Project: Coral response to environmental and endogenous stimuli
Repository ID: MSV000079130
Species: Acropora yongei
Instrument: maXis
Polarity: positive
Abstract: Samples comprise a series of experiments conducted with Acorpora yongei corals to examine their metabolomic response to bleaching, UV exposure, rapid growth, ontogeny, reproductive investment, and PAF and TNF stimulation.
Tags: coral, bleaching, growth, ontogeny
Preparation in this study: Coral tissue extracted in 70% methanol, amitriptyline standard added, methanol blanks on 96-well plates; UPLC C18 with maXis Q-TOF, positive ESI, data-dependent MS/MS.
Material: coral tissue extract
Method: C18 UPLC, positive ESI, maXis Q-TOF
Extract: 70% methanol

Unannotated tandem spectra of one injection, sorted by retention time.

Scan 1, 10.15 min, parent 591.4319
```
589.4408   999
221.1199   523
205.0820   520
419.3437   462
476.3746   420
503.3724   379
531.4182   376
517.3817   365
475.3624   358
473.3456   348
530.4214   344
247.1323   338
491.3738   338
403.3199   324
420.3566   310
377.3109   279
432.3752   272
435.3353   269
277.2159   262
505.3907   258
533.4068   255
461.3784   238
150.0543   234
226.9498   234
588.4200   231
561.4420   227
152.0772   220
306.2609   217
```

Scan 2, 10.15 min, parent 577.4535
```
575.4600   999
475.3828   475
461.3537   384
459.3487   260
473.3628   260
371.1506   218
516.4172   177
157.1350   172
471.3795   166
319.2708   161
165.0968   158
226.9500   158
476.3876   158
157.0353   156
275.1620   156
193.0792   153
313.0261   153
574.4074   153
205.1485   150
279.2275   150
575.3247   150
129.9866   148
511.3890   148
513.4433   148
139.0332   145
489.3972   145
129.0670   142
225.1152   140
```

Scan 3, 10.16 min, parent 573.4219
```
571.4335   999
487.3845   223
473.3708   218
129.9889   173
447.3814   171
180.1171   166
403.3053   161
217.9441   158
270.9755   153
261.2203   148
157.0876   146
226.9540   141
177.0612   139
388.8478   139
511.3170   136
331.3463   134
125.0246   126
135.0379   126
449.9001   126
570.4163   126
163.0701   124
331.2123   124
391.2375   124
405.3288   124
418.3251   121
447.3410   121
459.3367   121
471.3492   121
```

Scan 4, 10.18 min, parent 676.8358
```
200.9546   999
336.9232   611
404.9168   504
607.4611   275
629.4347   266
472.9031   254
615.4696   238
430.9147   226
493.4053   202
177.0512   195
417.3256   195
158.9659   189
540.8911   189
493.3434   183
258.1327   180
265.9611   180
405.9473   177
337.9295   174
491.3871   174
517.1992   174
612.4222   174
226.9485   171
531.5498   171
537.3561   171
609.8459   168
674.5149   168
326.1872   162
129.9893   159
```

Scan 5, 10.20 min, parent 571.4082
```
226.9514   999
569.3245   922
298.9368   877
431.3554   766
263.1877   733
506.3955   722
174.9369   688
261.2509   688
277.2142   688
569.5096   688
229.9226   666
375.2821   666
569.4269   666
436.9827   655
219.1046   644
504.3799   633
129.9874   599
486.3642   599
527.3568   599
155.1094   588
512.4098   588
531.3633   588
248.1377   577
293.2112   577
158.9624   566
231.1131   566
461.2572   566
108.0122   555
```

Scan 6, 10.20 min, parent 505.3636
```
152.1199   999
327.1918   974
301.0809   835
461.4154   759
226.9597   695
126.0760   670
489.4054   670
200.9584   658
319.2203   645
472.2599   645
132.9814   632
185.8929   632
255.1239   632
503.3974   632
502.3902   619
283.0266   607
503.3590   607
434.8801   569
337.7404   556
475.3833   531
447.3400   519
447.4200   506
277.1811   480
463.3540   430
458.3127   417
496.8788   417
355.1454   405
279.1561   379
```

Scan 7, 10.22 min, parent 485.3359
```
482.5613   999
158.9661   753
253.0804   461
199.1284   430
216.9297   415
145.9632   400
483.5582   392
177.0964   384
226.9503   384
231.1611   384
233.0751   384
153.0907   377
238.1084   369
388.9868   369
440.3582   361
234.0811   353
334.8274   353
107.9665   346
300.1245   346
200.9580   338
129.9850   331
352.9579   323
479.7969   323
419.3478   300
357.1504   284
479.4613   284
441.2941   277
442.3776   277
```

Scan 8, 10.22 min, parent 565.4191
```
226.9525   999
158.9637   586
433.3394   243
435.3434   222
491.3712   220
431.3423   180
497.3550   171
432.3618   166
419.3465   160
463.3297   156
563.4470   145
447.3374   136
226.8844   106
375.2429   100
184.0763   99
263.2400   99
195.0631   93
217.0147   93
349.2065   91
445.3840   91
384.8959   88
450.3456   87
477.3630   87
176.9852   85
282.2799   85
362.9281   84
436.3401   84
473.3842   84
```

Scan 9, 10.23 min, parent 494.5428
```
447.3826   999
492.5479   918
448.3941   779
207.1009   514
334.8019   514
158.9697   507
133.1051   441
135.0038   411
135.0801   411
221.9265   404
164.1119   382
273.7981   382
451.2750   382
464.2275   382
196.0734   375
200.9495   375
351.2102   375
492.3765   375
242.2766   345
254.0914   345
437.2024   345
467.8105   345
373.2639   338
315.0978   330
490.8100   330
207.1382   323
377.2232   323
405.2304   323
```

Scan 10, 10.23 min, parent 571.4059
```
445.3310   999
569.4218   990
485.3494   851
143.0636   648
226.9544   629
555.5184   592
243.9399   583
471.3987   574
289.0881   537
269.2072   527
173.1146   509
373.2216   509
203.1362   500
317.1997   500
504.4257   500
200.9495   490
111.0823   481
213.0051   481
449.3703   481
450.3496   481
150.1305   472
569.4943   472
158.9596   463
163.1191   463
515.3141   463
155.1055   454
419.3560   454
432.3490   454
```

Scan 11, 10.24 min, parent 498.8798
```
158.9638   999
226.9522   607
496.5705   449
497.3591   321
495.5791   169
432.3573   162
439.2266   158
143.1111   144
497.2960   138
247.2098   114
237.1571   110
294.9293   100
434.2606   95
331.1554   87
497.2854   87
90.9756   85
429.2940   85
145.0724   83
227.9585   79
296.3334   75
329.9252   75
431.3624   75
467.3022   73
493.4717   73
334.2810   57
494.1262   55
397.2848   51
495.9417   51
```

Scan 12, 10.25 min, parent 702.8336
```
226.9517   999
362.9255   175
430.9073   128
294.9380   119
637.4456   99
431.3512   86
565.4335   85
209.1133   81
434.3394   81
293.1285   75
91.9825   73
120.0838   68
497.3388   68
215.1013   67
571.4296   67
514.3923   61
252.8807   60
446.3332   60
570.3679   60
617.3985   59
249.1567   58
418.3467   58
449.3782   58
667.4432   58
430.9532   57
446.3626   57
179.0695   56
189.1162   56
```
